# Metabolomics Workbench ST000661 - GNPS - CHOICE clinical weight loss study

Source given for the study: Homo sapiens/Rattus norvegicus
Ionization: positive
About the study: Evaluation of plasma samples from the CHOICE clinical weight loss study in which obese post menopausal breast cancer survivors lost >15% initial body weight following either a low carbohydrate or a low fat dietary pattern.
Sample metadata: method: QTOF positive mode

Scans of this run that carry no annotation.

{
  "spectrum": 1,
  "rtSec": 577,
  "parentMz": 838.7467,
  "ms2": [[184.0740, 3], [439.3394, 4], [491.4106, 4], [493.4251, 6], [521.4511, 4], [523.4721, 13], [539.4097, 4], [547.4670, 12], [551.5028, 33], [565.4243, 3], [565.4809, 28], [575.5088, 4], [577.5179, 15], [593.5124, 4], [599.5020, 6], [605.5582, 7], [653.5457, 8], [761.4988, 5], [791.5568, 6], [821.6710, 6], [821.7191, 5], [838.7506, 100]]
}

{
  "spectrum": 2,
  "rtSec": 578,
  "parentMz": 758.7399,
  "ms2": [[184.0737, 66], [264.2671, 35], [264.2977, 3], [453.3967, 7], [476.3415, 3], [479.4193, 9], [481.4287, 2], [493.4226, 5], [502.4968, 24], [502.5172, 2], [535.4731, 4], [563.4999, 2], [575.4951, 2], [617.4995, 3], [740.6206, 6], [758.7352, 100]]
}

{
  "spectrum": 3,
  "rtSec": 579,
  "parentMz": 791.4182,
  "ms2": [[491.4082, 83], [492.4115, 52], [493.4231, 100], [494.4261, 64], [495.4369, 11], [517.4231, 25], [518.4260, 15], [519.4379, 20], [520.4422, 13], [545.4553, 9], [546.4620, 8], [547.4689, 8], [573.4867, 20], [574.4887, 20], [575.5002, 25], [576.5068, 21], [601.5170, 83], [602.5192, 80], [603.5342, 11], [604.5374, 9], [773.6705, 13], [774.6627, 19]]
}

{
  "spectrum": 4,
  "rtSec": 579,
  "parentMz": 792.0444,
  "ms2": [[263.2369, 5], [490.3967, 5], [491.4089, 44], [492.4123, 71], [493.4241, 53], [494.4276, 86], [495.4391, 5], [496.4435, 9], [517.4235, 14], [518.4271, 28], [519.4384, 8], [520.4427, 17], [546.4583, 10], [548.4744, 8], [573.4851, 10], [574.4899, 28], [575.5015, 10], [576.5045, 30], [601.5176, 29], [602.5208, 100], [604.5356, 13], [774.6657, 22]]
}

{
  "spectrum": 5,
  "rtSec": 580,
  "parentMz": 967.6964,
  "ms2": [[195.0353, 72], [600.5002, 15], [603.5345, 16], [604.5510, 17], [618.5106, 22], [620.5275, 23], [622.4954, 14], [646.4930, 16], [652.5361, 17], [654.5445, 21], [666.5115, 38], [667.5266, 41], [668.5283, 36], [668.5607, 14], [837.6605, 16], [851.6743, 15], [871.6729, 39], [932.7688, 25], [932.7967, 23], [949.7576, 21], [949.7964, 36], [950.7801, 100]]
}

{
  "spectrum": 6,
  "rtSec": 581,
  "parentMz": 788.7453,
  "ms2": [[184.0738, 10], [250.2545, 4], [268.2651, 6], [481.4265, 7], [489.3947, 2], [491.4075, 11], [505.4306, 2], [506.4944, 4], [515.4104, 2], [519.4401, 5], [522.5208, 1], [524.5157, 1], [533.4531, 2], [547.4697, 3], [561.4829, 3], [575.5024, 4], [589.5157, 1], [599.5031, 7], [601.5185, 2], [603.5350, 6], [771.6501, 2], [788.7469, 100]]
}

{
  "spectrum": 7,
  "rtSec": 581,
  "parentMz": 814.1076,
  "ms2": [[184.0727, 65], [184.0865, 11], [251.2435, 20], [263.2507, 100], [264.2695, 27], [266.2931, 7], [268.2621, 27], [467.4100, 44], [491.4096, 36], [519.4319, 80], [531.5297, 9]]
}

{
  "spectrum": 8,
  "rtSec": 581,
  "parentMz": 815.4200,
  "ms2": [[184.0747, 12], [427.0111, 26], [467.4095, 39], [468.4097, 17], [517.4322, 12], [519.4412, 100], [521.4492, 9], [547.4699, 13], [571.4629, 9], [575.5003, 8], [599.5024, 81], [600.5051, 12], [603.0314, 54], [621.0361, 44], [621.0768, 8], [625.5201, 12], [626.5186, 9], [630.5485, 8], [781.6890, 9], [797.0445, 15], [798.6680, 9], [799.6799, 33]]
}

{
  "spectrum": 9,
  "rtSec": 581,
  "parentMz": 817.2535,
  "ms2": [[263.2386, 5], [517.4259, 9], [519.4417, 100], [521.4569, 5], [547.4719, 4], [571.4728, 3], [599.5038, 67], [601.5187, 8], [799.6808, 23]]
}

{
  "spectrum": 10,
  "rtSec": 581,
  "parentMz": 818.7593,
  "ms2": [[263.2384, 5], [264.2414, 4], [517.4257, 4], [518.4290, 10], [519.4401, 48], [520.4449, 100], [521.4475, 94], [522.4602, 6], [523.4630, 6], [548.4754, 4], [549.4791, 4], [572.4756, 4], [573.4787, 5], [599.5045, 15], [600.5075, 58], [601.5107, 87], [602.5223, 7], [603.5258, 11], [783.6776, 6], [800.6848, 3], [801.6880, 55], [816.1114, 5]]
}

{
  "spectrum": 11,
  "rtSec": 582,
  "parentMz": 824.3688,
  "ms2": [[519.4250, 4], [520.4285, 4], [538.5294, 6], [539.5223, 8], [542.4254, 5], [566.5564, 8], [567.5474, 4], [622.5001, 9], [805.7747, 17], [822.6623, 100], [822.7048, 3]]
}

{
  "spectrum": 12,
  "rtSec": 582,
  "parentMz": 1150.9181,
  "ms2": [[166.0977, 4], [277.2208, 4], [285.2323, 4], [337.2705, 5], [491.3701, 6], [519.4390, 24], [545.4640, 11], [547.4654, 6], [551.4961, 5], [569.4597, 21], [593.5020, 9], [599.4974, 25], [601.5203, 16], [613.4829, 11], [615.5041, 13], [629.4611, 4], [649.5091, 8], [771.6165, 12], [895.7321, 11], [1059.8279, 5], [1132.9275, 4], [1150.9229, 100]]
}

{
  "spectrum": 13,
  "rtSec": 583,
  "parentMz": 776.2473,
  "ms2": [[109.1034, 3], [183.1758, 10], [211.2037, 4], [211.2318, 7], [371.0977, 6], [467.4098, 93], [495.4393, 100], [523.4681, 76], [551.5018, 16], [551.5237, 3]]
}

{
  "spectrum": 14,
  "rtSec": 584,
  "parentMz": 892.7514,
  "ms2": [[337.2740, 3], [545.4542, 5], [571.4711, 25], [573.4863, 4], [577.5176, 37], [578.5181, 6], [579.5266, 7], [591.4952, 6], [592.5001, 4], [593.5118, 41], [595.4708, 14], [597.4870, 10], [599.5027, 4], [618.5156, 5], [619.5273, 70], [623.5018, 7], [857.7353, 3], [875.7241, 19], [875.7900, 2], [892.7573, 100]]
}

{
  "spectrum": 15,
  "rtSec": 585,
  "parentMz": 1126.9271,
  "ms2": [[166.0984, 3], [491.3712, 3], [493.3821, 2], [535.3983, 5], [561.4105, 10], [577.5180, 20], [587.4598, 1], [589.4765, 7], [615.5003, 11], [653.5579, 3], [731.6194, 2], [737.6625, 2], [747.6103, 9], [771.5998, 2], [834.6808, 13], [871.7360, 11], [884.7023, 2], [906.7625, 2], [906.7867, 2], [979.7563, 2], [1017.7997, 2], [1126.9181, 100]]
}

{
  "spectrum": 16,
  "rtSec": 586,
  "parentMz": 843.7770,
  "ms2": [[261.2213, 8], [337.2740, 8], [519.4388, 6], [520.4425, 9], [543.4397, 9], [544.4431, 15], [545.4551, 60], [546.4586, 100], [547.4707, 47], [548.4743, 79], [572.4739, 10], [574.4893, 11], [597.4865, 28], [598.4898, 69], [599.5027, 22], [600.5046, 53], [601.5168, 13], [602.5204, 34], [626.5217, 13], [808.6875, 13], [826.6985, 76], [841.0452, 6]]
}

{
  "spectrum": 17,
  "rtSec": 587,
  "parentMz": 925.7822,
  "ms2": [[277.2168, 5], [351.2567, 1], [577.5226, 1], [599.4987, 1], [601.5168, 1], [603.5334, 3], [605.5536, 1], [607.5657, 1], [613.4819, 8], [615.4970, 13], [617.5110, 4], [619.5229, 1], [629.5527, 1], [631.4856, 1], [631.5632, 12], [641.5120, 3], [643.4603, 1], [643.5308, 10], [645.5438, 5], [907.7079, 2], [907.7601, 1], [925.7750, 100]]
}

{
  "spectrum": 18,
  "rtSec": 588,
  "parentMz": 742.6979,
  "ms2": [[239.2371, 4], [439.3796, 11], [440.3815, 20], [441.3860, 18], [467.4102, 34], [468.4132, 99], [469.4158, 100], [495.4420, 6], [496.4478, 25], [497.4481, 31], [523.4763, 4], [524.4756, 26], [525.4797, 38], [551.5040, 7], [552.5055, 39], [553.5073, 63], [580.5430, 8], [581.5402, 27], [601.5140, 6]]
}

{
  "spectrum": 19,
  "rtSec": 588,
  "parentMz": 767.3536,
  "ms2": [[265.2526, 5], [465.3951, 8], [467.4094, 96], [468.4135, 30], [493.4256, 100], [494.4292, 35], [495.4404, 14], [496.4427, 5], [521.4563, 47], [522.4605, 18], [523.4698, 7], [549.4878, 50], [550.4901, 19], [551.5026, 3], [577.5193, 97], [578.5234, 41], [605.5493, 6]]
}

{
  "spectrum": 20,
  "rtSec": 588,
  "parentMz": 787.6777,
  "ms2": [[125.0060, 7], [184.0730, 72], [185.0755, 7], [264.2695, 22], [265.2720, 20], [467.4083, 6], [493.3907, 10], [493.4137, 6], [502.5035, 15], [503.4017, 5], [503.5005, 11], [505.3540, 7], [505.3810, 16], [505.4274, 6], [509.4608, 7], [531.4242, 10], [531.5253, 7], [545.4555, 10], [577.5160, 11], [769.5878, 11], [769.6788, 16], [787.6801, 100]]
}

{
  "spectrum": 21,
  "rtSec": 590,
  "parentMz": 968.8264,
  "ms2": [[203.1778, 7], [293.2262, 5], [337.2725, 18], [603.5316, 5], [613.4799, 5], [619.5276, 9], [621.4914, 13], [623.5027, 93], [627.5314, 10], [647.5035, 100], [649.5142, 9], [651.5334, 7], [653.5479, 10], [655.5589, 6], [657.5807, 6], [669.5424, 18], [671.5023, 22], [798.6617, 6], [933.7899, 16], [951.7476, 29], [951.7932, 17], [951.8270, 15]]
}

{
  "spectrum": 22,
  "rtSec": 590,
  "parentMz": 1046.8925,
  "ms2": [[116.9709, 2], [195.0354, 7], [262.2603, 1], [264.2702, 4], [577.5350, 2], [602.5922, 6], [602.6107, 1], [604.6099, 2], [620.5956, 1], [623.4999, 4], [627.5182, 1], [628.6035, 3], [630.6190, 6], [632.6198, 1], [647.4907, 2], [648.6206, 2], [701.6520, 2], [866.8381, 1], [1028.8591, 3], [1046.8982, 100]]
}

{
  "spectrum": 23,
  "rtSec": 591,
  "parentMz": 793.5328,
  "ms2": [[263.2369, 6], [264.2404, 3], [491.4082, 9], [492.4123, 12], [493.4244, 17], [494.4278, 23], [495.4405, 69], [496.4436, 86], [519.4407, 58], [520.4437, 87], [521.4564, 3], [522.4586, 5], [547.4717, 27], [548.4750, 49], [575.5024, 50], [576.5059, 100], [578.5222, 3], [603.5328, 11], [604.5370, 30], [776.6824, 6], [791.1866, 4]]
}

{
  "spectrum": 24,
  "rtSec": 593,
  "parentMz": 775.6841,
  "ms2": [[263.2402, 4], [285.2406, 3], [313.2732, 3], [426.4091, 3], [481.4088, 4], [481.4284, 4], [491.4041, 8], [493.3824, 4], [493.4187, 9], [495.4394, 46], [501.4554, 5], [509.4405, 4], [519.4376, 23], [547.4753, 10], [575.5032, 23], [575.5381, 5], [603.5433, 14], [757.6656, 23], [775.6816, 100]]
}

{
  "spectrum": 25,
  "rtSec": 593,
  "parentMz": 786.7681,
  "ms2": [[184.0748, 28], [256.2653, 1], [264.2690, 27], [280.2638, 1], [502.4969, 19], [516.4999, 1], [530.5333, 4], [530.5703, 2], [603.5381, 2], [784.2560, 1], [786.7665, 100]]
}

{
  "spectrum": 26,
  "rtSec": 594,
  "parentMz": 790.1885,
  "ms2": [[184.0764, 74], [264.2759, 62], [573.4818, 13], [605.5692, 100]]
}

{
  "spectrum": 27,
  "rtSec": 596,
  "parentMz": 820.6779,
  "ms2": [[519.4363, 29], [520.4436, 74], [521.4495, 98], [522.4588, 90], [523.4628, 89], [524.4760, 12], [525.4793, 9], [545.4578, 7], [546.4580, 25], [547.4632, 35], [548.4741, 18], [549.4763, 24], [574.4904, 24], [575.4945, 40], [576.5059, 23], [577.5087, 24], [601.5164, 14], [602.5206, 67], [603.5256, 100], [604.5383, 7], [605.5430, 9], [803.7020, 32]]
}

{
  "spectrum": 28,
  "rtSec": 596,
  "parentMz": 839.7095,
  "ms2": [[184.0696, 1], [262.2516, 10], [263.2531, 1], [263.2656, 1], [264.2681, 4], [265.2748, 1], [556.5388, 1], [557.5497, 5], [559.4653, 3], [559.5607, 4], [583.3832, 3], [597.4756, 2], [599.5069, 3], [654.5199, 2], [654.5540, 6], [821.6638, 1], [823.6503, 1], [823.6819, 6], [823.7186, 2], [823.7535, 2], [837.0763, 4], [839.7036, 100]]
}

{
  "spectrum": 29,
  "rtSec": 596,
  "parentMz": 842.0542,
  "ms2": [[175.1431, 17], [245.2167, 14], [262.2508, 14], [263.2560, 32], [263.2645, 32], [264.2706, 21], [495.4402, 29], [505.4926, 49], [520.4394, 30], [547.4698, 100], [557.3953, 10], [561.4506, 21], [561.4907, 42], [599.4910, 54], [599.5306, 22], [600.5362, 43], [601.5175, 64], [613.4756, 76], [629.9971, 11], [823.6766, 13], [823.7050, 76], [839.1120, 38]]
}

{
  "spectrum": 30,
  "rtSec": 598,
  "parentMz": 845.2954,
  "ms2": [[263.2371, 4], [545.4575, 10], [547.4725, 100], [548.4749, 5], [549.4871, 7], [571.4718, 9], [573.4871, 5], [575.5028, 11], [599.5037, 62], [600.5068, 3], [601.5184, 6], [827.7128, 25]]
}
